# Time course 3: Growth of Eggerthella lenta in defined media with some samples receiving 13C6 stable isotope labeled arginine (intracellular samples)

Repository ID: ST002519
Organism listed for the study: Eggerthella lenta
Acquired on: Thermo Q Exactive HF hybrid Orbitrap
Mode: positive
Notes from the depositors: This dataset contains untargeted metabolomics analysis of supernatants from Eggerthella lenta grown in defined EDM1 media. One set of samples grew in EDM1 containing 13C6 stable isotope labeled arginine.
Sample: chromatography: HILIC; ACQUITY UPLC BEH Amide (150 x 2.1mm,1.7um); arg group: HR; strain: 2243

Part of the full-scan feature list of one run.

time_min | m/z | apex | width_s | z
5.66 | 130.0976 | 1.2e5 | 4 | -
5.66 | 117.1039 | 8.3e4 | 3 | -
5.66 | 214.1225 | 6.9e4 | 8 | -
5.66 | 196.1213 | 6.2e4 | 12 | -
5.66 | 223.0543 | 4.8e4 | 19 | -
5.67 | 214.1499 | 2.4e5 | 7 | -
5.67 | 196.1801 | 1.8e5 | 5 | -
5.67 | 256.1003 | 9.3e4 | 4 | -
5.67 | 214.9777 | 8.2e4 | 14 | -
5.67 | 213.2074 | 7.3e4 | 14 | -
5.68 | 198.1959 | 8.2e4 | 13 | -
5.68 | 435.2822 | 7.3e4 | 10 | 2
5.68 | 158.0347 | 4.8e4 | 5 | -
5.69 | 125.0711 | 1.3e5 | 59 | -
5.70 | 104.1071 | 4.4e5 | 4 | -
5.70 | 214.0304 | 2.9e5 | 6 | -
5.70 | 196.1796 | 1.8e5 | 6 | -
5.70 | 158.0242 | 1.3e5 | 9 | -
5.70 | 196.2181 | 5.4e4 | 3 | -
5.71 | 214.1157 | 1.8e5 | 6 | -
5.71 | 562.3434 | 5.4e4 | 12 | -
5.71 | 78.0423 | 4.9e4 | 9 | -
5.72 | 214.0672 | 2.2e5 | 5 | -
5.72 | 141.9525 | 8.0e4 | 25 | -
5.72 | 196.1513 | 5.9e4 | 12 | -
5.72 | 219.0484 | 4.8e4 | 6 | -
5.72 | 277.8603 | 4.7e4 | 19 | -
5.73 | 214.1088 | 3.2e5 | 17 | -
5.74 | 233.1219 | 6.4e4 | 20 | -
5.74 | 112.0507 | 5.0e4 | 3 | -
5.75 | 241.2040 | 4.8e5 | 5 | 2
5.75 | 90.0551 | 4.1e5 | 37 | -
5.75 | 214.1469 | 3.2e5 | 12 | 1
5.75 | 140.9960 | 1.6e5 | 15 | -
5.76 | 98.5121 | 5.9e5 | 4 | -
5.76 | 226.0904 | 7.4e4 | 6 | -
5.76 | 254.2235 | 6.5e4 | 17 | -
5.76 | 158.0195 | 5.3e4 | 10 | -
5.76 | 118.0696 | 4.5e4 | 8 | -
5.78 | 214.0603 | 8.0e4 | 3 | -
5.79 | 214.2039 | 5.7e4 | 22 | -
5.80 | 92.0370 | 3.9e5 | 44 | -
5.80 | 196.1800 | 1.9e5 | 10 | -
5.80 | 197.1680 | 1.0e5 | 24 | -
5.80 | 84.0809 | 8.9e4 | 17 | -
5.80 | 198.1962 | 8.6e4 | 8 | -
5.80 | 99.0138 | 4.7e4 | 5 | -
5.80 | 195.9936 | 4.4e4 | 21 | -
5.81 | 76.0394 | 7.7e4 | 18 | -
5.81 | 152.0707 | 6.6e4 | 4 | -
5.81 | 78.0422 | 4.9e4 | 4 | -
5.83 | 159.0267 | 5.8e4 | 10 | -
5.84 | 214.1503 | 2.1e5 | 2 | -
5.84 | 213.2095 | 1.3e5 | 4 | -
5.84 | 214.1190 | 1.2e5 | 24 | -
5.84 | 196.1189 | 6.9e4 | 29 | -
5.84 | 446.2602 | 6.4e4 | 6 | -
5.84 | 324.1841 | 4.8e4 | 30 | -
5.84 | 188.1289 | 4.6e4 | 5 | -
5.86 | 60.0446 | 4.8e5 | 8 | -
5.86 | 222.1490 | 2.0e5 | 6 | -
5.86 | 240.2069 | 6.7e4 | 62 | -
5.87 | 402.2339 | 1.1e5 | 4 | -
5.87 | 313.1435 | 6.3e4 | 52 | -
5.87 | 242.1768 | 4.7e4 | 3 | -
5.88 | 275.1428 | 5.5e4 | 7 | -
5.88 | 214.1401 | 5.2e4 | 3 | -
5.89 | 70.0653 | 2.9e5 | 30 | -
5.89 | 196.1797 | 2.0e5 | 16 | -
5.89 | 122.0966 | 1.4e5 | 74 | -
5.89 | 358.2077 | 1.3e5 | 6 | -
5.89 | 141.9653 | 7.0e4 | 8 | -
5.89 | 231.1302 | 6.7e4 | 16 | -
5.89 | 235.1189 | 5.9e4 | 3 | -
5.89 | 106.0500 | 5.4e4 | 7 | -
5.89 | 220.1703 | 5.2e4 | 80 | -
5.89 | 214.0472 | 5.2e4 | 6 | -
5.90 | 112.0507 | 3.0e5 | 4 | -
5.90 | 88.0758 | 2.8e5 | 42 | -
5.90 | 198.1769 | 2.5e5 | 18 | -
5.90 | 113.0540 | 8.7e4 | 4 | -
5.90 | 214.0601 | 8.2e4 | 8 | -
5.90 | 208.1817 | 4.9e4 | 9 | -
5.91 | 77.0390 | 7.0e5 | 13 | -
5.91 | 214.1230 | 8.7e4 | 3 | -
5.91 | 186.1127 | 7.3e4 | 4 | -
5.91 | 315.2044 | 5.2e4 | 2 | -
5.92 | 161.0923 | 2.0e5 | 4 | -
5.92 | 214.0417 | 5.9e4 | 15 | -
5.93 | 214.1436 | 1.7e5 | 6 | -
5.93 | 162.0956 | 1.2e5 | 4 | -
5.93 | 77.0374 | 9.2e4 | 13 | -
5.93 | 231.1029 | 6.1e4 | 13 | -
5.94 | 214.0568 | 1.1e5 | 4 | -
5.94 | 293.1909 | 6.5e4 | 3 | -
5.95 | 73.0761 | 2.4e5 | 26 | -
5.95 | 314.1810 | 1.7e5 | 6 | -
5.95 | 154.1087 | 8.0e4 | 2 | -
5.97 | 75.0999 | 4.1e5 | 10 | -
5.97 | 130.1592 | 1.1e5 | 34 | -
5.97 | 230.1763 | 5.2e4 | 3 | -
5.98 | 322.1942 | 9.7e4 | 5 | 2
5.99 | 214.1500 | 2.1e5 | 6 | -
5.99 | 106.0864 | 1.0e5 | 7 | -
5.99 | 214.1377 | 6.0e4 | 9 | -
6.01 | 60.0446 | 5.7e5 | 12 | -
6.01 | 60.0639 | 3.8e5 | 24 | -
6.01 | 102.1278 | 2.9e5 | 53 | -
6.01 | 140.9959 | 1.2e5 | 24 | -
6.01 | 226.0902 | 7.0e4 | 4 | -
6.01 | 218.0912 | 4.9e4 | 62 | -
6.01 | 77.0389 | 6.4e5 | 4 | -
6.01 | 60.0559 | 2.9e5 | 18 | -
6.02 | 214.1466 | 2.9e5 | 4 | 1
6.02 | 214.0295 | 2.6e5 | 5 | -
6.02 | 196.1592 | 2.3e5 | 60 | -
6.02 | 294.1734 | 4.6e4 | 30 | -
6.03 | 198.1768 | 2.4e5 | 6 | -
6.03 | 219.0481 | 7.1e4 | 65 | -
6.03 | 196.1172 | 6.1e4 | 6 | -
6.03 | 195.1231 | 5.9e4 | 12 | -
6.03 | 214.0462 | 5.2e4 | 13 | -
6.04 | 228.1605 | 6.2e4 | 5 | -
6.04 | 273.2072 | 5.4e4 | 3 | -
6.05 | 196.1802 | 2.0e5 | 25 | -
6.05 | 214.9720 | 1.6e5 | 9 | -
6.05 | 213.2128 | 1.6e5 | 9 | -
6.05 | 215.1041 | 1.2e5 | 29 | -
6.05 | 198.1960 | 8.4e4 | 30 | -
6.05 | 314.8501 | 8.2e4 | 66 | -
6.05 | 196.2215 | 6.2e4 | 12 | -
6.05 | 158.0348 | 4.9e4 | 64 | -
6.06 | 224.1283 | 2.3e5 | 4 | -
6.06 | 215.1040 | 1.2e5 | 19 | -
6.06 | 214.1224 | 1.0e5 | 9 | -
6.06 | 170.1289 | 9.7e4 | 5 | -
6.06 | 198.1944 | 7.7e4 | 13 | -
6.06 | 193.9299 | 5.5e4 | 27 | -
6.06 | 223.0544 | 4.9e4 | 50 | -
6.07 | 77.0389 | 6.5e5 | 6 | 1
6.07 | 196.1835 | 8.9e4 | 13 | -
6.07 | 258.1270 | 8.4e4 | 32 | -
6.07 | 137.1301 | 5.6e4 | 4 | -
6.09 | 214.0704 | 2.8e5 | 6 | -
6.09 | 90.0914 | 2.0e5 | 5 | -
6.09 | 214.1434 | 1.5e5 | 3 | -
6.09 | 265.1774 | 8.9e4 | 36 | -
6.11 | 196.1864 | 7.0e4 | 7 | -
6.12 | 362.7593 | 5.3e5 | 4 | 2
6.12 | 242.1760 | 2.5e5 | 4 | 3
6.12 | 340.7462 | 1.8e5 | 3 | -
6.12 | 158.0213 | 4.5e4 | 4 | -
6.13 | 300.1807 | 4.7e4 | 3 | -
6.16 | 384.7724 | 7.6e5 | 5 | 2
6.16 | 256.8507 | 2.3e5 | 4 | 3
6.16 | 336.9027 | 1.3e5 | 3 | -
6.16 | 336.5682 | 1.2e5 | 3 | -
6.16 | 504.3481 | 7.7e4 | 4 | 2
6.16 | 140.0899 | 7.1e4 | 4 | -
6.16 | 214.2054 | 5.8e4 | 21 | -
6.16 | 263.6841 | 5.3e4 | 2 | -
6.17 | 214.1455 | 2.9e5 | 4 | -
6.17 | 351.2436 | 2.7e5 | 4 | 3
6.17 | 198.1769 | 2.5e5 | 16 | -
6.17 | 526.3617 | 1.2e5 | 5 | 2
6.17 | 214.0371 | 8.7e4 | 4 | -
6.17 | 119.0920 | 7.3e4 | 3 | -
6.17 | 119.0856 | 7.1e4 | 38 | -
6.17 | 231.1028 | 5.3e4 | 10 | -
6.18 | 77.0389 | 6.6e5 | 7 | 1
6.18 | 116.0819 | 5.3e5 | 3 | 1
6.18 | 214.0672 | 2.9e5 | 9 | -
6.18 | 216.1604 | 2.5e5 | 3 | -
6.18 | 214.0513 | 9.6e4 | 10 | -
6.18 | 441.3325 | 9.0e4 | 5 | -
6.18 | 214.1266 | 8.3e4 | 8 | -
6.18 | 102.0848 | 8.0e4 | 3 | -
6.18 | 138.0493 | 1.9e5 | 3 | -
6.18 | 269.0886 | 9.8e4 | 3 | -
6.18 | 270.0919 | 7.8e4 | 3 | -
6.18 | 139.0528 | 7.4e4 | 3 | -
6.18 | 195.1231 | 5.5e4 | 13 | -
6.18 | 214.1362 | 4.7e4 | 5 | -
6.19 | 137.0459 | 3.1e5 | 3 | -
6.19 | 445.9711 | 8.8e4 | 3 | 3
6.19 | 271.0952 | 6.4e4 | 3 | -
6.19 | 360.2017 | 6.3e4 | 5 | -
6.19 | 606.3702 | 4.6e4 | 7 | -
6.20 | 214.0705 | 3.6e5 | 5 | -
6.20 | 196.1521 | 7.1e4 | 26 | -
6.20 | 277.8604 | 5.2e4 | 41 | -
6.21 | 214.1121 | 2.3e5 | 4 | -
6.22 | 485.3589 | 3.0e5 | 3 | 1
6.22 | 244.1856 | 1.2e5 | 7 | -
6.22 | 445.6364 | 9.5e4 | 5 | -
6.24 | 244.1560 | 1.9e5 | 4 | -
6.24 | 170.0925 | 1.9e5 | 4 | -
6.25 | 139.9881 | 1.3e5 | 14 | -
6.26 | 214.1484 | 2.9e5 | 13 | -
6.26 | 186.0589 | 7.3e4 | 3 | -
6.26 | 196.2215 | 6.3e4 | 25 | -
6.26 | 322.1940 | 5.0e4 | 5 | -
6.26 | 230.1404 | 3.1e5 | 11 | -
6.26 | 214.1088 | 3.1e5 | 4 | -
6.26 | 286.2141 | 2.0e5 | 3 | -
6.26 | 196.1874 | 5.2e4 | 7 | -
6.27 | 90.0550 | 4.1e5 | 3 | -
6.27 | 215.1052 | 1.1e5 | 19 | -
6.29 | 77.0389 | 6.3e5 | 4 | -
6.29 | 200.0741 | 5.9e4 | 18 | -
6.29 | 214.2108 | 5.2e4 | 21 | -
6.29 | 215.1515 | 4.5e4 | 19 | -
6.30 | 208.1541 | 4.9e4 | 3 | -
6.31 | 214.0291 | 1.7e5 | 5 | -
6.32 | 213.9755 | 5.4e4 | 15 | -
6.33 | 214.0368 | 1.1e5 | 4 | -
6.34 | 113.9638 | 4.1e5 | 11 | -
6.34 | 95.0492 | 1.9e5 | 111 | -
6.34 | 196.1522 | 6.8e4 | 9 | -
6.34 | 74.0940 | 6.7e4 | 7 | -
6.34 | 233.1220 | 6.3e4 | 60 | -
6.35 | 214.1192 | 1.2e5 | 10 | -
6.35 | 214.1290 | 8.9e4 | 3 | -
6.35 | 214.0533 | 7.9e4 | 7 | -
6.35 | 202.1458 | 5.9e4 | 2 | -
6.35 | 214.1362 | 4.5e4 | 8 | -
6.36 | 198.1769 | 2.4e5 | 7 | -
6.36 | 136.0970 | 2.0e5 | 5 | -
6.36 | 244.1560 | 1.3e5 | 4 | -
6.36 | 140.9964 | 1.0e5 | 3 | -
6.36 | 195.1234 | 5.5e4 | 12 | -
6.36 | 182.1656 | 4.4e4 | 6 | -
6.37 | 77.0389 | 7.3e5 | 7 | 1
6.37 | 90.0551 | 4.4e5 | 13 | -
6.37 | 270.1551 | 1.5e5 | 5 | -
6.37 | 197.1676 | 1.1e5 | 18 | -
6.37 | 253.1277 | 9.6e4 | 4 | -
6.38 | 70.0653 | 2.7e5 | 6 | -
6.38 | 73.0762 | 2.6e5 | 13 | 1
6.38 | 106.0864 | 2.4e5 | 12 | -
6.38 | 196.1804 | 1.7e5 | 8 | -
6.39 | 60.0446 | 3.0e5 | 9 | -
6.39 | 214.1120 | 2.7e5 | 6 | -
6.39 | 86.0601 | 2.5e5 | 8 | -
6.39 | 173.1284 | 1.0e5 | 3 | -
6.39 | 217.0980 | 7.2e4 | 89 | -
6.39 | 119.0856 | 6.4e4 | 13 | -
6.39 | 213.9717 | 4.4e4 | 4 | -
6.40 | 214.2037 | 5.3e4 | 19 | -
6.41 | 214.1327 | 5.6e4 | 5 | -
6.43 | 214.1262 | 1.1e5 | 8 | -
6.43 | 214.0500 | 6.3e4 | 19 | -
6.43 | 158.0193 | 4.5e4 | 10 | -
6.44 | 214.0430 | 5.8e4 | 7 | -
6.44 | 78.0423 | 4.7e4 | 7 | -
6.45 | 197.1682 | 8.7e4 | 14 | -
6.45 | 106.0497 | 4.5e4 | 8 | -
6.45 | 209.9459 | 4.4e4 | 24 | -
6.46 | 196.1615 | 2.3e5 | 45 | -
6.46 | 170.0271 | 2.2e5 | 5 | -
6.46 | 196.1561 | 1.1e5 | 9 | -
6.46 | 117.1387 | 6.5e4 | 26 | -
6.47 | 254.2270 | 6.4e5 | 3 | -
6.47 | 214.0600 | 6.6e4 | 9 | -
6.47 | 196.1527 | 5.1e4 | 4 | -
6.49 | 88.0758 | 2.6e5 | 5 | -
6.49 | 119.0856 | 6.2e4 | 33 | -
6.49 | 184.1814 | 5.2e4 | 20 | -
6.49 | 64.0159 | 5.0e4 | 36 | -
6.49 | 87.0932 | 4.5e4 | 6 | -
6.50 | 180.1020 | 1.7e5 | 4 | -
6.50 | 150.1506 | 1.0e5 | 4 | -
6.50 | 70.0653 | 2.7e5 | 4 | -
6.50 | 88.0951 | 9.0e4 | 54 | -
6.50 | 93.0739 | 7.8e4 | 23 | -
6.50 | 159.1494 | 5.4e4 | 31 | -
6.51 | 214.0704 | 3.6e5 | 7 | 1
6.51 | 198.1770 | 2.5e5 | 11 | -
6.51 | 145.1702 | 1.7e5 | 22 | -
6.52 | 77.0389 | 7.1e5 | 8 | -
6.52 | 214.1459 | 3.0e5 | 8 | 1
6.52 | 267.2138 | 2.1e5 | 3 | -
6.52 | 214.0290 | 1.9e5 | 3 | -
6.52 | 118.0689 | 5.9e4 | 17 | -
6.52 | 196.2194 | 5.7e4 | 35 | -
6.52 | 74.1084 | 5.0e4 | 26 | -
6.52 | 277.8606 | 4.6e4 | 3 | -
6.55 | 90.0551 | 4.1e5 | 7 | -
6.55 | 60.0446 | 2.7e5 | 6 | -
6.55 | 146.1178 | 2.4e5 | 5 | -
6.55 | 92.0370 | 2.2e5 | 4 | -
6.55 | 95.0492 | 2.0e5 | 51 | -
6.55 | 106.0865 | 1.9e5 | 4 | -
6.55 | 197.1681 | 8.7e4 | 12 | -
6.55 | 443.1617 | 8.6e4 | 3 | -
6.55 | 444.1656 | 5.9e4 | 3 | -
6.55 | 234.9562 | 5.3e4 | 47 | -
6.56 | 76.0758 | 1.2e5 | 3 | -
6.56 | 213.2074 | 9.4e4 | 9 | -
6.56 | 78.0422 | 4.6e4 | 4 | -
6.56 | 74.1077 | 4.6e4 | 5 | -
6.56 | 106.0498 | 4.5e4 | 9 | -
6.58 | 214.1439 | 2.0e5 | 7 | -
6.58 | 196.1522 | 7.1e4 | 5 | -
6.58 | 75.0935 | 5.4e4 | 38 | -
6.58 | 198.1955 | 4.6e4 | 5 | -
6.59 | 214.0316 | 2.8e5 | 30 | -
6.59 | 235.1451 | 8.0e4 | 3 | -
6.59 | 184.9333 | 7.2e4 | 3 | -
6.59 | 196.1195 | 6.8e4 | 22 | -
6.59 | 140.0821 | 4.4e4 | 4 | -
6.59 | 186.9301 | 4.4e4 | 2 | -
6.60 | 157.1086 | 6.2e5 | 3 | 1
6.60 | 115.0867 | 4.5e5 | 113 | -
6.60 | 163.1288 | 2.3e5 | 3 | -
6.60 | 262.1110 | 7.5e4 | 2 | -
6.60 | 231.1030 | 7.3e4 | 29 | -
6.61 | 166.1076 | 5.4e4 | 8 | -
6.62 | 92.0370 | 2.3e5 | 8 | -
6.62 | 73.0761 | 2.2e5 | 9 | -
6.62 | 196.1558 | 8.4e4 | 16 | -
6.62 | 717.0628 | 5.5e4 | 4 | -
6.63 | 711.0708 | 1.1e5 | 5 | -
6.63 | 715.0652 | 1.1e5 | 6 | -
6.63 | 226.2040 | 6.5e4 | 4 | -
6.63 | 709.0749 | 6.0e4 | 4 | -
6.64 | 360.2018 | 2.9e5 | 4 | 1
6.64 | 713.0677 | 1.2e5 | 6 | -
6.64 | 198.1956 | 5.3e4 | 9 | -
6.65 | 84.9111 | 1.0e5 | 2 | -
6.65 | 214.2106 | 4.4e4 | 6 | -
6.66 | 244.1005 | 4.8e4 | 2 | -
6.66 | 74.0845 | 4.5e4 | 32 | -
6.67 | 86.9087 | 1.2e5 | 2 | -
6.67 | 216.0808 | 9.3e4 | 6 | -
6.68 | 77.0389 | 6.4e5 | 5 | -
6.68 | 90.0551 | 3.4e5 | 4 | -
6.68 | 206.0851 | 3.2e5 | 11 | -
6.68 | 198.1769 | 2.1e5 | 6 | -
6.68 | 215.0807 | 8.2e4 | 6 | -
6.68 | 214.0465 | 6.6e4 | 8 | -
6.69 | 84.9113 | 3.7e5 | 5 | -
6.69 | 118.0674 | 6.1e4 | 18 | -
6.69 | 210.1126 | 5.8e4 | 4 | -
6.70 | 60.0446 | 2.4e5 | 6 | -
6.70 | 214.0286 | 1.5e5 | 8 | -
6.70 | 188.0738 | 5.8e4 | 5 | -
6.72 | 75.0999 | 5.3e5 | 2 | -
6.72 | 101.1074 | 1.8e5 | 24 | -
6.72 | 214.9723 | 1.6e5 | 9 | -
6.72 | 213.2127 | 1.4e5 | 17 | -
6.72 | 214.0603 | 7.9e4 | 11 | -
6.73 | 316.1758 | 2.5e5 | 4 | 1
6.73 | 92.0370 | 2.3e5 | 11 | -
6.73 | 128.1184 | 2.2e5 | 47 | -
6.73 | 73.0761 | 2.1e5 | 2 | 1
6.73 | 150.1252 | 9.3e4 | 3 | -
6.73 | 145.1085 | 9.0e4 | 4 | -
6.73 | 117.1387 | 8.3e4 | 43 | -
6.73 | 196.1524 | 6.0e4 | 10 | -
6.74 | 75.0999 | 5.8e5 | 16 | -
6.74 | 70.0653 | 2.9e5 | 22 | -
6.74 | 214.1157 | 1.1e5 | 6 | -
6.74 | 197.1676 | 7.4e4 | 8 | -
6.74 | 214.0419 | 6.5e4 | 9 | -
6.74 | 229.9067 | 4.6e4 | 6 | -
6.74 | 196.1805 | 1.4e5 | 13 | -
6.75 | 90.0551 | 3.7e5 | 21 | -
6.75 | 172.9566 | 2.2e5 | 4 | -
6.75 | 198.1768 | 2.1e5 | 6 | -
6.75 | 78.0422 | 4.7e4 | 8 | -
6.77 | 60.0640 | 1.0e5 | 11 | -
6.77 | 115.1231 | 8.4e4 | 15 | -
6.77 | 149.0922 | 7.7e4 | 3 | -
6.78 | 130.0653 | 6.9e4 | 7 | -
6.79 | 265.1119 | 3.9e5 | 3 | 1
6.79 | 112.8958 | 3.8e5 | 4 | -
6.79 | 214.1089 | 2.9e5 | 10 | -
6.79 | 196.1782 | 1.6e5 | 13 | -
6.79 | 146.0602 | 1.4e5 | 3 | -
6.79 | 159.0919 | 1.3e5 | 3 | -
6.79 | 114.8929 | 1.1e5 | 4 | -
6.79 | 206.0950 | 7.6e4 | 3 | -
6.79 | 132.0810 | 7.4e4 | 3 | -
6.79 | 200.0746 | 4.6e4 | 10 | -
6.79 | 122.0714 | 4.4e4 | 3 | -
6.80 | 281.0091 | 5.4e5 | 3 | 1
6.80 | 119.0686 | 3.1e5 | 23 | 1
6.80 | 214.1470 | 2.9e5 | 15 | -
6.80 | 100.1122 | 1.9e5 | 22 | -
6.80 | 214.0353 | 1.8e5 | 7 | -
6.80 | 215.1050 | 1.0e5 | 7 | -
6.80 | 144.0809 | 7.6e4 | 4 | -
6.80 | 364.9706 | 7.1e4 | 2 | -
6.80 | 214.2103 | 5.0e4 | 11 | -
6.80 | 140.9958 | 5.0e4 | 15 | -
6.81 | 77.0389 | 6.5e5 | 7 | -
6.81 | 115.0867 | 5.7e5 | 8 | -
6.81 | 131.0493 | 4.6e5 | 3 | 1
6.81 | 149.0599 | 3.3e5 | 3 | 1
